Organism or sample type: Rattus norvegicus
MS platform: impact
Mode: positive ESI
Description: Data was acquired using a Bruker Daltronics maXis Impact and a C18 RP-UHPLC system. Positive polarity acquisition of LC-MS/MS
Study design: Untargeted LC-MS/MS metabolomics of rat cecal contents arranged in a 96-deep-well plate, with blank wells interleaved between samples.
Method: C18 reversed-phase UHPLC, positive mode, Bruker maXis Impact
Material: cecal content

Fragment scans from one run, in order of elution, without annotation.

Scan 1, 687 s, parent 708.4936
117.087: 1.00; 505.320: 0.91; 563.362: 0.78; 504.314: 0.74;
475.295: 0.74; 447.279: 0.73; 175.128: 0.66; 679.442: 0.65;
409.255: 0.63; 405.234: 0.62; 446.271: 0.61; 621.403: 0.61;
695.439: 0.61; 233.170: 0.57; 463.275: 0.52; 389.242: 0.51;
417.256: 0.50; 467.296: 0.47; 446.776: 0.46; 438.276: 0.46;
706.790: 0.44; 380.233: 0.44

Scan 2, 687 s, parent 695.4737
692.451: 1.00; 692.118: 0.63; 692.786: 0.61; 438.275: 0.46;
651.417: 0.38; 424.263: 0.37; 621.401: 0.37; 117.087: 0.35;
409.256: 0.34; 648.427: 0.34; 505.319: 0.32; 679.438: 0.31;
535.329: 0.31; 419.250: 0.31; 477.284: 0.30; 593.375: 0.30;
453.282: 0.28; 447.280: 0.27; 482.304: 0.27; 175.127: 0.26;
395.244: 0.26; 467.300: 0.25

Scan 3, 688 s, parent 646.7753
447.282: 1.00; 621.402: 0.91; 505.321: 0.78; 389.241: 0.70;
467.296: 0.66; 563.363: 0.65; 438.278: 0.63; 117.088: 0.57;
409.258: 0.47; 380.239: 0.41; 496.319: 0.40; 175.129: 0.39;
622.406: 0.39; 467.799: 0.36; 351.217: 0.34; 371.230: 0.30;
313.191: 0.29; 525.336: 0.26; 448.284: 0.25; 438.779: 0.24;
186.120: 0.23; 331.200: 0.23

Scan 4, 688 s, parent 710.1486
175.128: 1.00; 117.088: 0.93; 447.281: 0.90; 563.361: 0.89;
505.321: 0.87; 389.242: 0.86; 405.235: 0.75; 621.400: 0.74;
446.274: 0.70; 679.442: 0.69; 504.315: 0.68; 417.253: 0.68;
463.272: 0.68; 475.294: 0.59; 695.441: 0.58; 157.119: 0.56;
521.315: 0.55; 99.077: 0.54; 496.320: 0.52; 467.294: 0.52;
446.779: 0.52; 579.360: 0.51

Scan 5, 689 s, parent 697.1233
697.124: 1.00; 424.264: 0.04; 447.281: 0.04; 651.411: 0.04;
621.404: 0.04; 117.087: 0.04; 679.439: 0.03; 175.129: 0.03;
395.241: 0.03; 467.296: 0.03; 511.326: 0.03; 482.301: 0.03;
563.361: 0.03; 419.254: 0.03; 389.239: 0.03; 505.321: 0.02;
477.291: 0.02; 648.429: 0.02; 453.280: 0.02; 380.240: 0.02;
361.214: 0.02; 99.077: 0.02

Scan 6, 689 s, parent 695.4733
117.088: 1.00; 692.451: 0.84; 419.250: 0.69; 505.323: 0.65;
175.129: 0.63; 424.261: 0.61; 679.445: 0.60; 395.243: 0.59;
482.304: 0.58; 447.279: 0.55; 593.376: 0.52; 477.287: 0.50;
648.092: 0.49; 692.115: 0.49; 651.407: 0.47; 453.782: 0.47;
453.283: 0.47; 621.403: 0.45; 496.320: 0.44; 511.322: 0.42;
157.100: 0.42; 389.239: 0.41

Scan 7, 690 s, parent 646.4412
447.281: 1.00; 621.402: 0.82; 438.276: 0.81; 563.360: 0.77;
505.323: 0.76; 389.240: 0.73; 117.088: 0.67; 467.298: 0.55;
409.257: 0.54; 380.237: 0.52; 438.780: 0.40; 175.128: 0.39;
351.216: 0.38; 496.315: 0.37; 313.191: 0.34; 467.801: 0.31;
409.756: 0.30; 186.120: 0.29; 622.407: 0.28; 525.340: 0.27;
331.202: 0.26; 448.284: 0.25

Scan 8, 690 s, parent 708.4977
447.281: 1.00; 563.357: 0.85; 117.088: 0.79; 505.320: 0.79;
389.243: 0.77; 621.404: 0.77; 679.443: 0.74; 475.297: 0.72;
438.278: 0.66; 695.436: 0.65; 467.301: 0.61; 175.128: 0.58;
463.277: 0.57; 157.119: 0.56; 496.319: 0.53; 388.232: 0.53;
99.077: 0.53; 579.357: 0.53; 504.315: 0.52; 706.455: 0.51;
637.400: 0.49; 446.276: 0.49

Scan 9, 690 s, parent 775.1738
775.172: 1.00; 726.475: 0.08; 117.088: 0.05; 726.143: 0.05;
99.078: 0.05; 726.808: 0.04; 175.128: 0.04; 157.119: 0.03;
697.461: 0.03; 519.314: 0.03; 115.073: 0.03; 381.229: 0.03;
541.332: 0.02; 389.248: 0.02; 403.240: 0.02; 133.083: 0.02;
475.292: 0.02; 679.438: 0.02; 439.269: 0.02; 505.324: 0.02;
431.271: 0.02; 453.279: 0.02

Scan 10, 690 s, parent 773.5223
117.087: 1.00; 770.165: 0.87; 770.830: 0.78; 770.504: 0.74;
726.474: 0.58; 157.117: 0.56; 99.077: 0.56; 175.127: 0.52;
233.168: 0.49; 526.328: 0.41; 115.070: 0.40; 133.083: 0.39;
431.273: 0.35; 446.277: 0.34; 737.484: 0.33; 453.289: 0.33;
579.371: 0.32; 726.149: 0.32; 226.945: 0.31; 177.108: 0.31;
753.470: 0.30; 507.309: 0.30

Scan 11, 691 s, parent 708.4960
117.088: 1.00; 475.296: 0.96; 446.275: 0.95; 389.240: 0.94;
447.281: 0.93; 438.276: 0.91; 505.323: 0.91; 388.233: 0.88;
563.362: 0.88; 504.317: 0.85; 405.235: 0.74; 621.398: 0.74;
467.296: 0.70; 157.117: 0.69; 679.441: 0.69; 175.128: 0.68;
695.439: 0.68; 99.077: 0.60; 347.196: 0.60; 417.255: 0.57;
409.257: 0.56; 533.335: 0.55

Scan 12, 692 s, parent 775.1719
775.172: 1.00; 117.088: 0.05; 99.077: 0.04; 726.479: 0.04;
157.119: 0.04; 175.129: 0.03; 679.438: 0.03; 115.071: 0.03;
439.273: 0.03; 491.303: 0.03; 519.327: 0.03; 563.360: 0.02;
737.476: 0.02; 723.469: 0.02; 726.139: 0.02; 490.302: 0.02;
395.242: 0.02; 696.794: 0.02; 447.281: 0.02; 233.172: 0.02;
425.262: 0.02; 433.268: 0.02

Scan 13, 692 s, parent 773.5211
117.088: 1.00; 770.502: 1.00; 99.077: 0.75; 175.128: 0.68;
233.168: 0.57; 770.166: 0.55; 157.118: 0.51; 697.126: 0.42;
115.072: 0.42; 737.480: 0.42; 769.830: 0.41; 447.280: 0.41;
723.472: 0.41; 505.326: 0.40; 389.243: 0.39; 467.297: 0.38;
726.467: 0.38; 133.082: 0.38; 770.833: 0.38; 726.135: 0.36;
483.282: 0.36; 363.194: 0.36

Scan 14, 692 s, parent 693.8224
117.088: 1.00; 505.324: 0.97; 424.262: 0.91; 447.282: 0.91;
511.324: 0.89; 453.283: 0.84; 621.401: 0.80; 482.302: 0.80;
419.250: 0.78; 395.240: 0.78; 563.363: 0.78; 467.299: 0.77;
496.316: 0.72; 175.129: 0.71; 651.415: 0.69; 679.439: 0.63;
157.118: 0.60; 389.241: 0.60; 438.278: 0.58; 535.329: 0.56;
593.376: 0.56; 477.291: 0.55

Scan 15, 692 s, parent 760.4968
760.498: 1.00; 711.805: 0.06; 419.249: 0.05; 711.459: 0.05;
117.087: 0.05; 115.073: 0.03; 651.417: 0.03; 388.237: 0.03;
99.078: 0.03; 226.947: 0.03; 712.140: 0.03; 637.400: 0.03;
233.170: 0.03; 468.288: 0.03; 482.304: 0.03; 417.252: 0.02;
695.435: 0.02; 447.279: 0.02; 403.242: 0.02; 175.129: 0.02;
439.275: 0.02; 157.121: 0.02

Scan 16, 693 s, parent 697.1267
697.127: 1.00; 117.087: 0.04; 679.448: 0.04; 505.321: 0.04;
424.265: 0.03; 447.283: 0.03; 563.364: 0.03; 482.305: 0.03;
651.413: 0.03; 99.078: 0.03; 419.250: 0.03; 477.293: 0.03;
409.257: 0.03; 621.403: 0.03; 453.283: 0.02; 438.279: 0.02;
389.242: 0.02; 467.301: 0.02; 175.129: 0.02; 525.337: 0.02;
535.333: 0.02; 361.214: 0.02

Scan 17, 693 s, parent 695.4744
117.088: 1.00; 563.366: 0.92; 679.446: 0.91; 477.292: 0.90;
505.324: 0.86; 447.281: 0.84; 409.260: 0.76; 419.253: 0.74;
453.284: 0.74; 389.242: 0.69; 482.306: 0.69; 395.247: 0.68;
651.415: 0.65; 621.403: 0.64; 424.263: 0.64; 438.282: 0.63;
467.299: 0.60; 233.170: 0.60; 175.129: 0.60; 535.330: 0.59;
361.211: 0.57; 380.237: 0.53

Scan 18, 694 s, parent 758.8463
755.828: 1.00; 755.492: 0.65; 117.089: 0.52; 175.129: 0.50;
756.494: 0.45; 756.168: 0.44; 711.801: 0.39; 99.078: 0.34;
157.119: 0.31; 651.424: 0.30; 433.266: 0.30; 446.281: 0.27;
477.294: 0.27; 711.472: 0.27; 133.083: 0.25; 447.284: 0.24;
712.135: 0.24; 417.254: 0.23; 409.262: 0.22; 467.301: 0.22;
497.306: 0.21; 723.467: 0.21

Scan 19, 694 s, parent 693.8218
424.265: 1.00; 117.088: 0.98; 482.304: 0.95; 419.254: 0.90;
447.284: 0.86; 679.447: 0.79; 175.129: 0.74; 505.322: 0.68;
380.238: 0.68; 453.285: 0.67; 563.367: 0.67; 651.414: 0.66;
535.334: 0.62; 621.405: 0.59; 511.326: 0.57; 477.292: 0.56;
467.300: 0.56; 409.259: 0.56; 361.213: 0.55; 593.373: 0.49;
438.277: 0.49; 395.242: 0.48

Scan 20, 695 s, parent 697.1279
697.128: 1.00; 117.088: 0.04; 447.283: 0.03; 424.264: 0.03;
482.308: 0.03; 453.285: 0.03; 651.414: 0.03; 563.365: 0.03;
419.252: 0.03; 621.405: 0.03; 389.243: 0.03; 477.295: 0.03;
505.326: 0.03; 380.238: 0.03; 438.281: 0.02; 175.128: 0.02;
679.445: 0.02; 467.299: 0.02; 361.213: 0.02; 157.118: 0.02;
366.226: 0.02; 496.323: 0.02

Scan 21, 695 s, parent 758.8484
233.173: 1.00; 117.088: 0.84; 755.490: 0.83; 175.130: 0.80;
755.834: 0.79; 756.162: 0.79; 99.079: 0.66; 157.120: 0.62;
490.300: 0.62; 711.798: 0.60; 403.241: 0.58; 737.490: 0.57;
115.074: 0.55; 711.470: 0.53; 505.326: 0.51; 756.485: 0.50;
712.136: 0.49; 679.441: 0.48; 87.041: 0.44; 410.249: 0.44;
409.259: 0.43; 563.372: 0.42

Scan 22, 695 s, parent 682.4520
682.452: 1.00; 117.089: 0.05; 679.439: 0.04; 431.274: 0.04;
447.285: 0.04; 460.295: 0.04; 175.129: 0.04; 389.245: 0.04;
621.406: 0.03; 489.313: 0.03; 467.295: 0.03; 409.262: 0.03;
563.367: 0.03; 505.328: 0.03; 433.273: 0.03; 665.430: 0.03;
438.280: 0.03; 375.230: 0.03; 402.255: 0.03; 662.772: 0.03;
380.237: 0.02; 186.120: 0.02

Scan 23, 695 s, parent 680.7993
117.088: 1.00; 677.776: 0.86; 678.689: 0.86; 677.444: 0.80;
665.427: 0.77; 389.240: 0.74; 447.283: 0.71; 678.437: 0.71;
175.129: 0.67; 621.409: 0.65; 438.279: 0.63; 489.311: 0.60;
607.394: 0.59; 563.361: 0.59; 402.250: 0.57; 433.267: 0.55;
460.292: 0.50; 491.311: 0.48; 375.228: 0.48; 547.348: 0.47;
518.326: 0.46; 409.258: 0.43

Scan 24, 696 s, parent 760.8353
760.836: 1.00; 99.077: 0.06; 409.259: 0.05; 175.130: 0.05;
711.810: 0.05; 117.088: 0.05; 438.279: 0.05; 519.319: 0.04;
679.455: 0.04; 447.286: 0.04; 548.339: 0.04; 711.464: 0.04;
115.071: 0.04; 432.263: 0.04; 621.411: 0.04; 461.787: 0.03;
461.283: 0.03; 417.256: 0.03; 87.042: 0.03; 505.326: 0.03;
460.294: 0.03; 439.267: 0.03

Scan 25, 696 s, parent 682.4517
682.454: 1.00; 431.271: 0.05; 117.088: 0.04; 447.284: 0.04;
665.430: 0.04; 679.448: 0.04; 505.324: 0.04; 607.391: 0.04;
433.271: 0.03; 460.291: 0.03; 409.261: 0.03; 99.078: 0.03;
389.246: 0.03; 489.313: 0.03; 402.250: 0.03; 373.228: 0.03;
563.364: 0.03; 438.280: 0.03; 375.228: 0.03; 518.333: 0.03;
549.355: 0.03; 621.411: 0.03

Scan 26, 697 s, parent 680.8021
677.782: 1.00; 665.432: 0.98; 447.284: 0.95; 460.290: 0.90;
431.271: 0.84; 433.269: 0.81; 489.318: 0.78; 117.089: 0.76;
505.329: 0.73; 678.695: 0.73; 389.241: 0.72; 402.255: 0.70;
491.309: 0.68; 518.331: 0.67; 621.411: 0.67; 563.368: 0.64;
607.398: 0.63; 409.257: 0.63; 549.352: 0.62; 380.242: 0.61;
677.447: 0.60; 678.111: 0.60

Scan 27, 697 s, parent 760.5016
760.501: 1.00; 117.088: 0.05; 157.120: 0.04; 519.328: 0.04;
432.259: 0.04; 737.489: 0.03; 175.131: 0.03; 461.284: 0.03;
389.244: 0.03; 447.283: 0.03; 496.316: 0.03; 490.301: 0.03;
563.364: 0.03; 607.389: 0.03; 712.146: 0.02; 446.277: 0.02;
621.413: 0.02; 99.078: 0.02; 491.312: 0.02; 439.271: 0.02;
438.278: 0.02; 679.447: 0.02

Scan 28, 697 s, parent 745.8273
745.827: 1.00; 697.127: 0.05; 117.087: 0.05; 453.288: 0.03;
175.128: 0.03; 726.474: 0.03; 446.272: 0.03; 696.797: 0.03;
737.488: 0.03; 424.268: 0.03; 439.273: 0.03; 697.466: 0.03;
157.119: 0.03; 409.259: 0.02; 233.173: 0.02; 739.466: 0.02;
87.042: 0.02; 395.246: 0.02; 389.246: 0.02; 475.289: 0.02;
419.255: 0.02; 99.078: 0.02

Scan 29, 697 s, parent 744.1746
740.816: 1.00; 741.150: 0.88; 741.484: 0.81; 696.795: 0.46;
117.088: 0.44; 175.129: 0.43; 697.135: 0.34; 108.084: 0.33;
468.292: 0.32; 475.297: 0.29; 679.442: 0.28; 447.289: 0.27;
621.406: 0.27; 739.469: 0.26; 463.280: 0.25; 697.461: 0.25;
157.119: 0.25; 482.303: 0.24; 555.352: 0.24; 424.267: 0.24;
99.076: 0.24; 651.421: 0.23

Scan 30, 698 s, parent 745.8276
745.827: 1.00; 117.089: 0.06; 115.073: 0.04; 175.132: 0.04;
697.125: 0.03; 99.078: 0.03; 505.327: 0.03; 424.261: 0.03;
409.260: 0.03; 563.370: 0.03; 696.797: 0.03; 389.243: 0.02;
467.298: 0.02; 679.447: 0.02; 439.273: 0.02; 460.291: 0.02;
482.314: 0.02; 526.332: 0.02; 157.119: 0.02; 739.467: 0.02;
87.042: 0.02; 381.229: 0.02
